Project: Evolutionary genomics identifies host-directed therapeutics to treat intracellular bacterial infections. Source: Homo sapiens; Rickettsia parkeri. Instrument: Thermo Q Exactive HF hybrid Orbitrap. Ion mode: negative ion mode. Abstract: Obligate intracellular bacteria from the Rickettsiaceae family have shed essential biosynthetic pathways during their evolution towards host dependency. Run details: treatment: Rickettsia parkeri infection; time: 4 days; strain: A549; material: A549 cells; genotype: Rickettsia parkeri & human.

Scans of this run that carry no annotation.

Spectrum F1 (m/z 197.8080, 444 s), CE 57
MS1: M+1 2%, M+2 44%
197.8080:78%
162.8391:100%
160.8421:38%

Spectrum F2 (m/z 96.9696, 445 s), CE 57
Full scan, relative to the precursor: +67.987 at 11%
96.9696:13%
78.9590:100%

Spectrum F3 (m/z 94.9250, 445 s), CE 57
94.9250:100%
87.0788:35%
76.9700:66%
67.0302:39%

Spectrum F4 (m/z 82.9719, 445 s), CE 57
80.9252:81%
77.9978:100%
60.7861:75%
51.0075:77%

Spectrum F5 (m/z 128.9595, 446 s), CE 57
127.0808:96%
122.3574:100%
114.4309:98%
88.8597:94%

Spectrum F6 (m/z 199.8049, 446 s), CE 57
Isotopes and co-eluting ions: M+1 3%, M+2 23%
199.8051:100%
164.8360:75%
162.8391:86%

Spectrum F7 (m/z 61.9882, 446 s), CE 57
61.9882:100%

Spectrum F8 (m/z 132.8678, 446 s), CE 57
132.8678:100%
126.0274:1%
54.9485:1%

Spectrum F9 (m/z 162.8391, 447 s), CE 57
162.8390:100%
141.1877:46%
115.0405:41%
65.8894:36%

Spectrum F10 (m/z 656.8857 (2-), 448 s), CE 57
520.9089:3%
452.9230:6%
384.9353:25%
316.9479:60%
248.9606:69%
180.9730:12%
112.9856:100%

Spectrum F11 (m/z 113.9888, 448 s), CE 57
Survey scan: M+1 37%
63.0555:100%
51.0082:97%

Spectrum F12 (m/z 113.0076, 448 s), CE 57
84.9905:58%
72.4299:19%
68.9958:100%

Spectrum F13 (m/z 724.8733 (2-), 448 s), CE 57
588.8937:3%
520.9107:5%
452.9223:10%
384.9357:21%
316.9479:42%
248.9606:33%
180.9732:11%
112.9856:100%

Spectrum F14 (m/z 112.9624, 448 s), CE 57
97.1913:55%
92.0449:53%
84.9905:100%
68.9956:90%

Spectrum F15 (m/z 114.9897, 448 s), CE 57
110.7605:100%
109.4224:88%
74.7261:80%
68.9960:74%
57.1852:88%
50.7908:88%

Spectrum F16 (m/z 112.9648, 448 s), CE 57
96.0911:3%
84.9907:85%
68.9957:100%

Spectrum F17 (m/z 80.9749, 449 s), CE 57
69.1761:100%
69.0513:100%
54.2080:85%
53.6109:80%

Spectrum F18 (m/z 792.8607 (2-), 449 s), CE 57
656.8890:4%
588.8953:5%
520.9121:10%
452.9221:20%
384.9355:36%
384.8819:3%
316.9480:43%
302.7028:3%
248.9884:2%
248.9604:34%
180.9731:12%
112.9856:100%

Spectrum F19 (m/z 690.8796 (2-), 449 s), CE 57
1269.5295:4%
588.8946:5%
522.4628:4%
520.9089:13%
520.2933:3%
452.9233:14%
452.4900:4%
384.9341:19%
316.9469:25%
261.7877:4%
248.9602:31%
182.0655:3%
180.9728:12%
160.9534:3%
154.7027:3%
144.1656:3%
138.6151:3%
137.5436:3%
112.9855:100%
104.9167:4%

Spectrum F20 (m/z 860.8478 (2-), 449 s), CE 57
792.8595:7%
724.8735:11%
656.8834:17%
588.8947:24%
556.0817:4%
520.9113:44%
452.9229:63%
448.2163:4%
418.5800:4%
384.9347:66%
344.8774:5%
327.4142:3%
316.9473:100%
249.8602:3%
248.9883:5%
248.9604:72%
223.1893:3%
192.1186:4%
180.9724:29%
179.4143:4%
157.9811:4%
119.2375:4%

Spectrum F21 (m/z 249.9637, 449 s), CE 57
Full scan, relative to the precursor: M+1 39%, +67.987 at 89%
218.8389:7%
113.9891:100%
112.9858:92%
54.0858:7%

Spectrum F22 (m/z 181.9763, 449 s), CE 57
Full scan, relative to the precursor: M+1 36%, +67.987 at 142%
113.9890:100%
112.9858:49%
102.8950:13%
93.7509:17%
50.7421:14%

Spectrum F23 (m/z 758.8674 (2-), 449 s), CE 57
1352.2922:3%
724.8705:5%
656.8862:8%
588.8982:12%
520.9084:16%
452.9229:15%
384.9355:21%
316.9482:34%
248.9603:40%
180.9727:18%
112.9856:100%

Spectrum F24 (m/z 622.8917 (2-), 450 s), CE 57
452.9217:13%
428.2004:12%
384.9345:11%
380.8181:9%
316.9480:27%
248.9612:33%
199.8100:9%
180.9732:11%
144.3680:9%
112.9856:100%

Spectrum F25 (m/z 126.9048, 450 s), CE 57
126.9049:100%
119.6468:2%
100.2261:2%
71.8071:2%

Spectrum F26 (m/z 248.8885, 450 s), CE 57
180.9728:3%
112.9856:100%

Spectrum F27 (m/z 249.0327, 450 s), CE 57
180.9728:3%
112.9856:100%

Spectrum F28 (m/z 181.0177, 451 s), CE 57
112.9856:100%

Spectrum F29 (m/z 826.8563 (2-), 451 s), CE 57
1347.8710:8%
1221.3223:10%
792.8552:13%
740.4362:9%
724.8724:16%
675.5893:8%
656.8879:26%
588.8986:46%
520.9117:60%
478.6519:8%
452.9219:38%
384.9368:52%
316.9475:73%
302.7087:7%
302.6633:8%
298.9716:8%
248.9600:100%
180.9735:54%
151.6987:8%

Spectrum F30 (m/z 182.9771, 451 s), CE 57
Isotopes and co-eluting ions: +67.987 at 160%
114.9893:100%
112.9858:52%
83.9937:22%
59.9000:20%
